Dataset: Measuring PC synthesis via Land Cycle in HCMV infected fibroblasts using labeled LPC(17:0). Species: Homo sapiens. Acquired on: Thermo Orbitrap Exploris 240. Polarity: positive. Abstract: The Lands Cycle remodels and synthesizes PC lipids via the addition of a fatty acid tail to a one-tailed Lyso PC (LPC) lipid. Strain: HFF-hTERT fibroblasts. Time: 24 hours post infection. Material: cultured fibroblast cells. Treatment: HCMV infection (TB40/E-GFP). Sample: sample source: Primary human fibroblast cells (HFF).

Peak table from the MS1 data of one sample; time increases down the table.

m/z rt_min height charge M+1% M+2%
660.5926 8.21 5.5e5 1 68 -
611.5439 8.21 4.6e5 - - -
701.4094 8.21 4.5e5 1 43 -
821.6702 8.21 2.9e5 - - -
762.5587 8.21 2.7e5 1 65 -
774.5399 8.21 2.6e5 1 40 -
1427.0204 8.21 2.4e5 - - -
1347.8819 8.21 2.3e5 1 95 -
577.5559 8.21 2.3e5 - - -
1239.9273 8.21 1.7e5 - - -
661.6506 8.21 1.5e5 - - -
753.4236 8.21 1.3e5 1 68 -
299.2582 8.21 1.1e5 - - -
694.7193 8.21 9.8e4 - - -
666.6872 8.22 8.6e5 1 49 13
775.6681 8.22 7.9e5 1 45 14
809.6732 8.22 6.2e5 - - -
607.3904 8.22 4.4e5 1 35 -
766.6539 8.22 4.4e5 1 48 -
864.6476 8.22 4.3e5 1 63 -
822.6353 8.22 4.0e5 1 64 -
593.5977 8.22 3.9e5 1 42 -
327.2893 8.22 3.0e5 - - -
1413.0059 8.22 2.3e5 - - -
285.2424 8.22 2.3e5 - - -
614.5706 8.22 2.0e5 1 61 -
582.5116 8.22 1.8e5 - - -
761.7126 8.22 1.6e5 1 62 -
414.2696 8.22 1.5e5 - - -
850.6566 8.22 1.2e5 - - -
792.5919 8.22 1.0e5 - - -
555.4983 8.22 9.0e4 - - -
594.5821 8.22 7.3e4 - - -
798.6809 8.23 5.1e5 - - -
885.7864 8.23 3.2e5 1 66 -
652.6717 8.23 3.1e5 - - -
642.6019 8.23 2.1e5 - - -
576.5063 8.23 1.5e5 - - -
587.5481 8.23 1.3e5 - - -
593.4546 8.23 1.2e5 - - -
847.6657 8.23 1.0e5 - - -
892.6006 8.24 1.1e5 - - -
638.5711 8.24 1.0e5 - - -
824.5521 8.24 7.1e4 - - -
615.4961 8.25 6.8e5 1 52 -
338.3418 8.25 5.2e5 - - -
695.6378 8.25 4.4e5 1 35 -
852.6475 8.25 3.8e5 1 69 -
634.5413 8.25 2.5e5 1 51 -
842.5630 8.25 2.4e5 - - -
680.6189 8.25 2.2e5 1 47 -
786.6354 8.25 2.0e5 - - -
624.6405 8.25 1.3e5 - - -
612.5473 8.25 1.1e5 - - -
664.6234 8.25 9.7e4 - - -
797.6514 8.25 9.6e4 - - -
542.4263 8.25 9.2e4 - - -
827.6888 8.25 8.7e4 - - -
420.3191 8.25 8.4e4 - - -
643.5291 8.25 6.6e4 - - -
820.5831 8.26 6.6e5 1 52 -
825.6177 8.26 4.2e5 - - -
575.5033 8.26 4.1e5 - - -
877.6394 8.26 1.7e5 - - -
639.4964 8.27 9.9e4 - - -
694.6345 8.28 7.3e5 - - -
792.6710 8.28 7.2e5 1 55 16
799.6400 8.28 4.9e5 - - -
624.2361 8.28 4.8e5 1 58 42
823.6663 8.28 3.4e5 1 29 -
876.6718 8.28 2.2e5 1 65 -
648.6294 8.28 2.1e5 - - -
630.6186 8.28 2.1e5 1 49 -
962.7510 8.28 2.0e5 - - -
857.6787 8.28 1.5e5 - - -
894.6271 8.28 1.5e5 1 87 -
891.6658 8.28 1.4e5 - - -
858.6596 8.28 1.2e5 - - -
652.5882 8.28 1.1e5 - - -
854.6910 8.28 1.1e5 - - -
765.6437 8.28 1.0e5 - - -
845.6100 8.28 9.2e4 - - -
429.0884 8.28 7.2e4 - - -
296.3310 8.29 4.3e5 - - -
897.7858 8.29 1.6e5 - - -
823.1621 8.29 1.6e5 - - -
863.6339 8.29 1.1e5 - - -
684.5565 8.29 1.0e5 - - -
750.5904 8.29 1.0e5 - - -
498.4000 8.29 8.5e4 - - -
521.3667 8.29 7.3e4 - - -
824.6146 8.30 6.3e5 - - -
1138.8184 8.30 2.2e5 1 67 -
845.6794 8.30 2.0e5 - - -
1161.8044 8.30 1.7e5 - - -
848.6397 8.30 1.6e5 - - -
203.0855 8.30 1.2e5 - - -
494.4112 8.30 1.0e5 - - -
517.4467 8.30 9.3e4 - - -
419.2428 8.30 8.1e4 - - -
441.2975 8.30 7.3e4 - - -
277.1799 8.30 7.2e4 - - -
798.6368 8.32 8.5e5 - - -
897.6357 8.32 2.8e5 1 60 -
893.6257 8.32 1.9e5 - - -
920.6445 8.32 1.8e5 1 60 -
971.6416 8.32 1.8e5 1 63 -
890.6628 8.32 1.6e5 - - -
900.6487 8.32 1.5e5 1 47 -
965.6243 8.32 1.3e5 1 62 -
680.5223 8.32 1.2e5 - - -
872.6358 8.32 1.0e5 - - -
871.6211 8.32 8.3e4 - - -
864.5723 8.32 7.6e4 - - -
358.3681 8.32 7.4e4 - - -
546.3595 8.32 7.1e4 - - -
768.5902 8.33 8.2e5 1 43 -
836.1683 8.33 3.4e5 - - -
687.6661 8.33 2.8e5 1 33 -
683.7020 8.33 2.2e5 - - -
778.5738 8.33 2.2e5 - - -
850.6296 8.33 1.2e5 - - -
564.5713 8.33 8.6e4 - - -
647.5016 8.33 8.6e4 - - -
988.7654 8.33 7.3e4 - - -
865.1470 8.33 6.7e4 - - -
903.6536 8.34 8.5e5 1 50 -
756.5897 8.34 4.8e5 1 56 -
603.5720 8.34 4.0e5 - - -
668.6186 8.34 3.2e5 1 50 -
604.5633 8.34 2.9e5 1 31 -
608.5275 8.34 2.7e5 1 47 -
325.2736 8.34 2.0e5 - - -
426.3194 8.34 1.6e5 - - -
619.4702 8.34 1.6e5 - - -
568.5346 8.34 1.4e5 - - -
581.5137 8.34 1.3e5 - - -
846.6235 8.34 1.1e5 - - -
727.6434 8.34 9.9e4 - - -
666.5799 8.34 9.4e4 - - -
719.5782 8.34 9.0e4 - - -
770.6049 8.35 4.5e5 - - -
203.0810 8.35 3.0e5 - - -
851.6383 8.35 2.6e5 - - -
660.5566 8.35 2.6e5 1 48 -
640.5876 8.35 2.3e5 1 47 -
644.5974 8.35 1.8e5 1 52 -
839.6808 8.35 1.6e5 - - -
744.6507 8.35 1.5e5 1 62 -
665.5114 8.35 1.4e5 - - -
311.2580 8.35 1.3e5 - - -
1172.7999 8.35 1.3e5 - - -
1033.6119 8.35 1.1e5 - - -
537.1659 8.35 9.3e4 - - -
709.6999 8.35 8.0e4 - - -
1150.8181 8.36 1.9e5 1 80 -
792.5885 8.36 1.1e5 - - -
627.5904 8.36 1.1e5 - - -
464.3734 8.36 6.9e4 - - -
632.5977 8.37 1.6e5 1 53 -
626.5872 8.37 1.3e5 - - -
278.2454 8.37 9.4e4 - - -
779.5776 8.37 9.0e4 - - -
887.8030 8.38 1.6e5 1 46 -
1075.8714 8.38 1.2e5 1 85 -
322.3469 8.38 9.6e4 - - -
355.0700 8.38 8.5e4 - - -
795.6632 8.39 4.6e5 1 48 14
636.5567 8.39 4.5e5 1 40 -
641.5119 8.39 2.4e5 1 52 -
720.6506 8.39 2.4e5 1 64 -
601.5210 8.39 2.1e5 1 30 -
858.6812 8.39 1.0e5 - - -
1199.9963 8.39 9.8e4 1 92 -
624.6291 8.39 8.8e4 - - -
641.5464 8.40 4.0e5 - - -
696.6144 8.40 2.5e5 - - -
695.7026 8.40 1.8e5 1 62 -
687.4786 8.40 1.5e5 - - -
654.5776 8.40 1.3e5 - - -
878.6630 8.40 1.1e5 - - -
737.7132 8.40 8.3e4 - - -
763.5316 8.40 7.1e4 - - -
371.3159 8.40 7.0e4 - - -
604.5764 8.40 7.0e4 - - -
866.6632 8.41 7.7e5 1 63 -
594.5822 8.41 5.9e5 1 44 -
398.3347 8.41 5.4e5 1 19 -
635.4651 8.41 4.6e5 1 36 -
824.6523 8.41 3.2e5 1 59 -
597.5087 8.41 2.9e5 - - -
616.5637 8.41 2.9e5 1 35 -
772.7020 8.41 2.1e5 1 51 -
1215.9928 8.41 1.9e5 1 102 -
1022.7470 8.41 1.4e5 1 71 -
744.5901 8.42 4.8e5 1 56 -
693.5641 8.42 3.7e5 1 37 -
636.5922 8.42 3.3e5 1 44 -
688.6085 8.42 2.8e5 1 45 -
1000.7668 8.42 2.4e5 1 73 -
